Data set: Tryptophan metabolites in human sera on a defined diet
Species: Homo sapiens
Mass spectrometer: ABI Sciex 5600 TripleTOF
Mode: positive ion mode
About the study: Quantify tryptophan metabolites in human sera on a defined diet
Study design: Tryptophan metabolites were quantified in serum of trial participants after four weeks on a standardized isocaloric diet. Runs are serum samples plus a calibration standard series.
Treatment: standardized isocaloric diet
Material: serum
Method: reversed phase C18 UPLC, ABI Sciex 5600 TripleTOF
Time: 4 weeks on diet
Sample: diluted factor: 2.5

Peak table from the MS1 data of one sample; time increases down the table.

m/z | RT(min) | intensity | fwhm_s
239.175 | 15.60 | 1.8e2 | 14
181.179 | 15.60 | 1.8e2 | 14
327.115 | 15.60 | 1.4e2 | 25
403.827 | 15.60 | 1.2e2 | 30
150.040 | 15.60 | 9.4e1 | 23
311.220 | 15.60 | 8.8e1 | 16
350.839 | 15.60 | 6.9e1 | 23
366.307 | 15.64 | 9.1e2 | 11
409.345 | 15.64 | 7.9e2 | 9
331.303 | 15.64 | 6.1e2 | 9
114.101 | 15.64 | 5.5e2 | 32
441.344 | 15.64 | 5.5e2 | 11
108.090 | 15.64 | 5.0e2 | 126
80.055 | 15.64 | 4.5e2 | 120
451.421 | 15.64 | 2.9e2 | 21
327.250 | 15.64 | 2.5e2 | 30
55.011 | 15.64 | 2.2e2 | 18
363.353 | 15.64 | 1.3e2 | 14
164.160 | 15.64 | 9.7e1 | 28
207.196 | 15.64 | 9.2e1 | 16
57.056 | 15.64 | 5.4e1 | 23
165.107 | 15.64 | 5.1e1 | 21
467.357 | 15.68 | 1.0e3 | 11
281.280 | 15.68 | 6.8e2 | 16
487.360 | 15.68 | 6.0e2 | 39
321.278 | 15.68 | 5.4e2 | 16
214.203 | 15.68 | 5.0e2 | 11
495.190 | 15.68 | 4.2e2 | 9
389.314 | 15.68 | 4.1e2 | 11
361.211 | 15.68 | 3.0e2 | 39
256.257 | 15.68 | 2.6e2 | 9
173.096 | 15.68 | 2.4e2 | 122
245.089 | 15.68 | 1.3e2 | 9
481.413 | 15.68 | 1.3e2 | 18
212.187 | 15.68 | 1.1e2 | 11
237.136 | 15.68 | 1.1e2 | 14
163.164 | 15.68 | 9.9e1 | 16
429.314 | 15.68 | 9.9e1 | 16
255.227 | 15.68 | 9.7e1 | 11
391.837 | 15.68 | 8.0e1 | 28
213.170 | 15.68 | 7.8e1 | 16
367.377 | 15.72 | 5.0e2 | 14
489.384 | 15.72 | 4.6e2 | 23
367.342 | 15.72 | 3.5e2 | 21
291.302 | 15.72 | 3.3e2 | 16
136.125 | 15.72 | 2.6e2 | 131
184.189 | 15.72 | 2.6e2 | 12
490.382 | 15.72 | 2.1e2 | 34
475.360 | 15.72 | 1.9e2 | 30
486.905 | 15.72 | 1.6e2 | 18
221.177 | 15.72 | 1.5e2 | 30
379.358 | 15.72 | 1.5e2 | 16
418.300 | 15.72 | 1.1e2 | 23
158.978 | 15.72 | 8.0e1 | 18
161.148 | 15.72 | 7.3e1 | 14
179.125 | 15.72 | 6.1e1 | 16
235.196 | 15.76 | 1.8e2 | 23
284.297 | 15.76 | 1.3e2 | 21
327.119 | 15.76 | 1.2e2 | 32
179.162 | 15.76 | 1.2e2 | 18
213.133 | 15.76 | 8.7e1 | 23
138.990 | 15.76 | 6.3e1 | 18
336.366 | 15.79 | 5.8e2 | 9
195.122 | 15.79 | 2.8e2 | 147
123.109 | 15.79 | 2.1e2 | 103
271.148 | 15.79 | 1.4e2 | 41
183.156 | 15.79 | 1.2e2 | 18
149.146 | 15.79 | 8.6e1 | 12
464.399 | 15.79 | 8.5e1 | 18
94.072 | 15.79 | 8.5e1 | 28
53.847 | 15.79 | 8.0e1 | 48
393.134 | 15.83 | 8.3e2 | 9
297.276 | 15.83 | 5.8e2 | 12
493.175 | 15.83 | 4.7e2 | 11
411.819 | 15.83 | 3.2e2 | 57
311.294 | 15.83 | 3.2e2 | 14
466.233 | 15.83 | 3.0e2 | 12
342.320 | 15.83 | 2.8e2 | 34
150.142 | 15.83 | 2.8e2 | 230
343.235 | 15.83 | 2.5e2 | 32
200.186 | 15.83 | 2.4e2 | 18
497.399 | 15.83 | 2.4e2 | 30
219.198 | 15.83 | 2.3e2 | 143
391.827 | 15.83 | 1.9e2 | 53
307.298 | 15.83 | 1.8e2 | 28
295.187 | 15.83 | 1.3e2 | 57
275.194 | 15.83 | 1.3e2 | 90
215.149 | 15.83 | 1.1e2 | 67
273.289 | 15.83 | 9.1e1 | 25
218.135 | 15.83 | 7.6e1 | 25
153.106 | 15.83 | 7.2e1 | 28
372.146 | 15.83 | 6.5e1 | 18
427.359 | 15.87 | 9.9e2 | 12
409.345 | 15.87 | 7.5e2 | 9
341.307 | 15.87 | 7.4e2 | 14
285.312 | 15.87 | 5.6e2 | 30
423.308 | 15.87 | 4.5e2 | 14
98.969 | 15.87 | 2.8e2 | 117
353.221 | 15.87 | 2.5e2 | 14
366.343 | 15.87 | 2.0e2 | 14
130.062 | 15.87 | 1.8e2 | 200
126.972 | 15.87 | 1.8e2 | 117
399.356 | 15.87 | 1.6e2 | 21
427.301 | 15.87 | 1.3e2 | 53
432.337 | 15.87 | 9.9e1 | 18
74.065 | 15.87 | 8.8e1 | 41
475.697 | 15.87 | 8.2e1 | 23
84.050 | 15.87 | 7.3e1 | 23
268.135 | 15.87 | 6.1e1 | 21
385.344 | 15.91 | 5.2e2 | 18
463.399 | 15.91 | 2.8e2 | 30
397.277 | 15.91 | 2.3e2 | 18
337.274 | 15.91 | 2.0e2 | 32
429.301 | 15.91 | 1.9e2 | 9
333.317 | 15.91 | 1.3e2 | 25
313.308 | 15.91 | 1.2e2 | 16
431.434 | 15.91 | 8.8e1 | 12
305.192 | 15.95 | 3.6e2 | 80
320.294 | 15.95 | 3.0e2 | 14
383.338 | 15.95 | 2.4e2 | 16
445.384 | 15.95 | 2.3e2 | 23
235.232 | 15.95 | 2.2e2 | 18
313.181 | 15.95 | 2.1e2 | 67
430.430 | 15.95 | 1.9e2 | 48
485.434 | 15.95 | 1.8e2 | 16
358.348 | 15.95 | 1.5e2 | 55
453.380 | 15.95 | 1.3e2 | 28
123.127 | 15.95 | 1.3e2 | 18
253.244 | 15.95 | 1.3e2 | 41
336.171 | 15.95 | 9.7e1 | 30
264.297 | 15.95 | 6.8e1 | 25
449.419 | 15.99 | 5.1e2 | 25
486.383 | 15.99 | 2.2e2 | 11
429.142 | 15.99 | 1.6e2 | 11
293.244 | 15.99 | 1.4e2 | 48
286.315 | 15.99 | 1.3e2 | 16
437.374 | 15.99 | 1.3e2 | 16
433.348 | 15.99 | 1.1e2 | 25
355.114 | 15.99 | 8.7e1 | 32
227.226 | 15.99 | 7.7e1 | 21
399.273 | 16.02 | 7.5e2 | 11
441.352 | 16.02 | 4.5e2 | 25
302.281 | 16.02 | 3.6e2 | 30
399.361 | 16.02 | 3.1e2 | 21
447.439 | 16.02 | 2.8e2 | 34
469.140 | 16.02 | 2.4e2 | 11
435.323 | 16.02 | 2.3e2 | 16
349.327 | 16.02 | 1.7e2 | 23
381.343 | 16.02 | 1.7e2 | 11
445.423 | 16.02 | 1.6e2 | 53
459.364 | 16.02 | 1.3e2 | 14
239.116 | 16.02 | 1.2e2 | 71
380.298 | 16.02 | 9.4e1 | 18
306.199 | 16.02 | 8.8e1 | 34
56.015 | 16.02 | 7.3e1 | 23
359.359 | 16.06 | 8.2e2 | 14
429.426 | 16.06 | 6.5e2 | 41
489.417 | 16.06 | 4.8e2 | 25
373.320 | 16.06 | 3.3e2 | 18
387.298 | 16.06 | 2.6e2 | 9
469.423 | 16.06 | 1.8e2 | 32
267.299 | 16.06 | 1.7e2 | 25
371.147 | 16.06 | 1.5e2 | 113
398.336 | 16.06 | 1.4e2 | 44
439.397 | 16.06 | 1.4e2 | 34
466.419 | 16.06 | 1.3e2 | 23
393.260 | 16.06 | 1.2e2 | 14
319.229 | 16.06 | 1.2e2 | 18
371.208 | 16.06 | 1.1e2 | 23
313.313 | 16.06 | 1.1e2 | 34
418.302 | 16.06 | 1.0e2 | 18
355.328 | 16.10 | 5.9e2 | 11
55.013 | 16.10 | 2.1e2 | 21
461.382 | 16.10 | 2.0e2 | 34
199.115 | 16.10 | 1.1e2 | 71
377.349 | 16.10 | 1.0e2 | 28
178.177 | 16.10 | 9.1e1 | 216
427.408 | 16.10 | 9.0e1 | 34
374.319 | 16.10 | 6.9e1 | 16
158.168 | 16.14 | 8.8e1 | 16
240.223 | 16.18 | 8.0e2 | 9
429.314 | 16.18 | 3.5e2 | 14
407.327 | 16.18 | 1.7e2 | 44
243.238 | 16.18 | 1.4e2 | 23
279.126 | 16.18 | 1.2e2 | 74
188.074 | 16.18 | 1.2e2 | 170
295.260 | 16.18 | 1.1e2 | 21
415.355 | 16.18 | 1.1e2 | 21
420.306 | 16.18 | 1.0e2 | 21
371.814 | 16.18 | 7.6e1 | 21
111.127 | 16.18 | 5.2e1 | 11
401.317 | 16.22 | 5.4e2 | 14
423.823 | 16.22 | 2.8e2 | 55
475.366 | 16.22 | 2.7e2 | 11
485.380 | 16.22 | 2.7e2 | 11
385.393 | 16.22 | 2.7e2 | 32
443.387 | 16.22 | 2.5e2 | 32
423.321 | 16.22 | 2.4e2 | 11
493.374 | 16.22 | 2.2e2 | 28
442.357 | 16.22 | 2.1e2 | 25
488.409 | 16.22 | 1.9e2 | 16
477.376 | 16.22 | 1.8e2 | 74
477.452 | 16.22 | 1.7e2 | 28
488.364 | 16.22 | 1.6e2 | 37
445.357 | 16.22 | 1.2e2 | 16
193.143 | 16.22 | 1.2e2 | 51
379.863 | 16.22 | 9.2e1 | 37
334.312 | 16.25 | 1.0e3 | 7
403.403 | 16.25 | 7.3e2 | 9
378.308 | 16.25 | 7.1e2 | 9
198.206 | 16.25 | 6.8e2 | 7
193.178 | 16.25 | 6.6e2 | 9
175.165 | 16.25 | 4.1e2 | 14
163.164 | 16.25 | 3.4e2 | 9
352.363 | 16.25 | 1.8e2 | 18
84.966 | 16.25 | 1.0e2 | 74
70.996 | 16.25 | 6.8e1 | 32
84.051 | 16.25 | 5.6e1 | 18
280.196 | 16.29 | 1.2e2 | 23
270.312 | 16.29 | 1.1e2 | 21
457.406 | 16.29 | 1.1e2 | 23
284.329 | 16.29 | 9.6e1 | 11
326.418 | 16.29 | 9.1e1 | 23
306.195 | 16.29 | 7.7e1 | 14
309.206 | 16.29 | 7.0e1 | 25
214.203 | 16.33 | 7.4e2 | 9
431.333 | 16.33 | 3.6e2 | 16
415.326 | 16.33 | 3.3e2 | 44
197.174 | 16.33 | 2.1e2 | 18
379.362 | 16.33 | 1.9e2 | 78
179.161 | 16.33 | 1.4e2 | 18
393.260 | 16.33 | 1.2e2 | 32
234.121 | 16.33 | 1.0e2 | 21
158.978 | 16.33 | 8.9e1 | 32
161.149 | 16.33 | 8.6e1 | 32
416.417 | 16.33 | 7.3e1 | 11
96.969 | 16.33 | 6.6e1 | 21
153.106 | 16.33 | 5.9e1 | 18
283.296 | 16.37 | 6.6e2 | 12
487.403 | 16.37 | 5.8e2 | 32
265.283 | 16.37 | 4.3e2 | 11
299.294 | 16.37 | 2.9e2 | 25
420.372 | 16.37 | 2.6e2 | 9
319.233 | 16.37 | 2.0e2 | 11
341.134 | 16.37 | 1.9e2 | 60
488.544 | 16.37 | 1.4e2 | 21
359.337 | 16.37 | 1.4e2 | 37
475.440 | 16.37 | 1.3e2 | 21
331.251 | 16.37 | 1.2e2 | 18
262.183 | 16.37 | 1.1e2 | 25
344.831 | 16.37 | 1.1e2 | 25
449.382 | 16.37 | 8.2e1 | 25
245.254 | 16.41 | 4.5e2 | 9
333.316 | 16.41 | 2.8e2 | 9
313.275 | 16.41 | 2.6e2 | 18
387.802 | 16.41 | 2.0e2 | 14
311.332 | 16.41 | 1.7e2 | 16
273.200 | 16.41 | 1.3e2 | 83
335.258 | 16.41 | 8.9e1 | 25
187.080 | 16.41 | 8.5e1 | 44
499.389 | 16.45 | 6.7e2 | 9
435.447 | 16.45 | 2.7e2 | 23
268.295 | 16.45 | 1.8e2 | 9
416.333 | 16.45 | 1.5e2 | 16
147.131 | 16.48 | 8.5e2 | 12
153.142 | 16.48 | 6.1e2 | 9
396.298 | 16.48 | 5.0e2 | 7
121.112 | 16.48 | 5.0e2 | 9
192.156 | 16.48 | 4.2e2 | 7
81.076 | 16.48 | 4.0e2 | 12
95.093 | 16.48 | 4.0e2 | 16
409.317 | 16.48 | 3.6e2 | 18
124.975 | 16.48 | 2.8e2 | 99
91.061 | 16.48 | 2.8e2 | 16
371.321 | 16.48 | 1.9e2 | 14
398.303 | 16.48 | 1.7e2 | 25
256.256 | 16.48 | 1.7e2 | 12
251.227 | 16.48 | 1.3e2 | 11
137.108 | 16.48 | 1.1e2 | 18
179.125 | 16.48 | 9.4e1 | 23
99.977 | 16.48 | 9.4e1 | 145
151.126 | 16.48 | 9.2e1 | 67
115.104 | 16.48 | 9.2e1 | 110
123.092 | 16.48 | 7.4e1 | 57
387.303 | 16.52 | 3.8e2 | 23
240.222 | 16.52 | 3.7e2 | 9
442.353 | 16.52 | 1.6e2 | 16
364.302 | 16.52 | 1.2e2 | 28
349.303 | 16.52 | 8.5e1 | 23
242.312 | 16.52 | 7.8e1 | 28
67.033 | 16.56 | 8.6e2 | 80
52.021 | 16.56 | 4.7e2 | 16
327.240 | 16.56 | 2.9e2 | 23
371.272 | 16.56 | 2.2e2 | 16
397.803 | 16.56 | 1.9e2 | 51
383.414 | 16.56 | 1.7e2 | 18
125.105 | 16.56 | 1.4e2 | 67
90.514 | 16.56 | 1.2e2 | 83
430.365 | 16.56 | 1.1e2 | 23
394.306 | 16.56 | 1.0e2 | 16
94.072 | 16.56 | 9.8e1 | 46
366.349 | 16.56 | 9.1e1 | 16
185.134 | 16.56 | 8.9e1 | 39
209.176 | 16.60 | 1.0e3 | 7
211.192 | 16.60 | 1.0e3 | 9
370.857 | 16.60 | 9.2e2 | 55
193.179 | 16.60 | 7.6e2 | 7
482.465 | 16.60 | 7.3e2 | 18
323.234 | 16.60 | 5.9e2 | 21
419.366 | 16.60 | 5.6e2 | 34
335.191 | 16.60 | 4.9e2 | 7
335.165 | 16.60 | 4.6e2 | 90
175.166 | 16.60 | 4.5e2 | 9
438.432 | 16.60 | 4.5e2 | 16
417.424 | 16.60 | 4.2e2 | 44
395.415 | 16.60 | 4.2e2 | 55
357.295 | 16.60 | 4.1e2 | 21
223.193 | 16.60 | 4.0e2 | 11
283.208 | 16.60 | 3.9e2 | 16
264.299 | 16.60 | 3.8e2 | 25
123.128 | 16.60 | 3.7e2 | 9
137.145 | 16.60 | 3.4e2 | 11
311.293 | 16.60 | 3.0e2 | 21
395.330 | 16.60 | 2.8e2 | 14
151.163 | 16.60 | 2.6e2 | 14
400.316 | 16.60 | 2.5e2 | 11
399.816 | 16.60 | 2.5e2 | 23
358.347 | 16.60 | 2.5e2 | 16
349.226 | 16.60 | 2.3e2 | 41
282.283 | 16.60 | 2.2e2 | 34
424.324 | 16.60 | 1.8e2 | 28
405.422 | 16.60 | 1.6e2 | 23
205.180 | 16.60 | 1.5e2 | 9
451.430 | 16.60 | 1.5e2 | 16
365.281 | 16.60 | 1.5e2 | 28
397.382 | 16.60 | 1.4e2 | 44
206.176 | 16.60 | 1.4e2 | 9
369.234 | 16.60 | 1.3e2 | 30
195.142 | 16.60 | 1.2e2 | 18
111.126 | 16.60 | 1.1e2 | 14
177.182 | 16.60 | 8.6e1 | 11
187.167 | 16.60 | 7.9e1 | 14
375.335 | 16.64 | 3.5e2 | 39
352.259 | 16.64 | 3.3e2 | 11
109.110 | 16.64 | 3.1e2 | 11
195.159 | 16.64 | 2.3e2 | 14
179.161 | 16.64 | 2.1e2 | 14
447.437 | 16.64 | 1.9e2 | 21
185.096 | 16.64 | 1.5e2 | 37
485.383 | 16.64 | 1.2e2 | 21
164.160 | 16.64 | 1.1e2 | 85
321.313 | 16.64 | 1.0e2 | 14
431.367 | 16.64 | 1.0e2 | 14
253.208 | 16.64 | 9.2e1 | 18
257.204 | 16.68 | 7.3e2 | 9
427.297 | 16.68 | 6.8e2 | 9
499.391 | 16.68 | 6.4e2 | 9
481.407 | 16.68 | 5.7e2 | 7
449.417 | 16.68 | 4.2e2 | 16
459.330 | 16.68 | 2.5e2 | 9
485.446 | 16.68 | 2.4e2 | 14
490.423 | 16.68 | 1.9e2 | 32
431.406 | 16.68 | 1.5e2 | 11
433.347 | 16.68 | 1.1e2 | 16
355.150 | 16.68 | 1.1e2 | 21
365.344 | 16.71 | 7.0e2 | 44
236.191 | 16.71 | 4.5e2 | 21
357.795 | 16.71 | 3.6e2 | 18
197.175 | 16.71 | 3.5e2 | 14
213.170 | 16.71 | 2.0e2 | 7
386.797 | 16.71 | 1.8e2 | 16
367.278 | 16.71 | 1.8e2 | 18
149.146 | 16.71 | 1.8e2 | 18
403.325 | 16.71 | 1.5e2 | 14
393.308 | 16.71 | 1.5e2 | 21
177.145 | 16.71 | 1.5e2 | 11
385.803 | 16.71 | 1.4e2 | 41
394.399 | 16.71 | 1.2e2 | 16
424.825 | 16.71 | 1.1e2 | 16
474.527 | 16.75 | 8.6e2 | 16
340.397 | 16.75 | 6.5e2 | 23
236.263 | 16.75 | 3.4e2 | 16
421.405 | 16.75 | 3.2e2 | 16
385.354 | 16.75 | 2.2e2 | 12
366.281 | 16.75 | 2.1e2 | 25
239.179 | 16.75 | 2.0e2 | 16
407.800 | 16.75 | 1.8e2 | 48
311.184 | 16.75 | 1.6e2 | 69
396.418 | 16.75 | 1.5e2 | 57
395.379 | 16.75 | 1.3e2 | 14
336.169 | 16.75 | 1.1e2 | 57
308.285 | 16.75 | 9.7e1 | 25
284.328 | 16.75 | 7.6e1 | 11
301.275 | 16.75 | 6.8e1 | 30
371.361 | 16.79 | 6.8e2 | 37
425.415 | 16.79 | 5.7e2 | 7
407.402 | 16.79 | 4.1e2 | 7
338.314 | 16.79 | 1.6e2 | 16
243.237 | 16.79 | 1.6e2 | 9
491.428 | 16.79 | 1.5e2 | 16
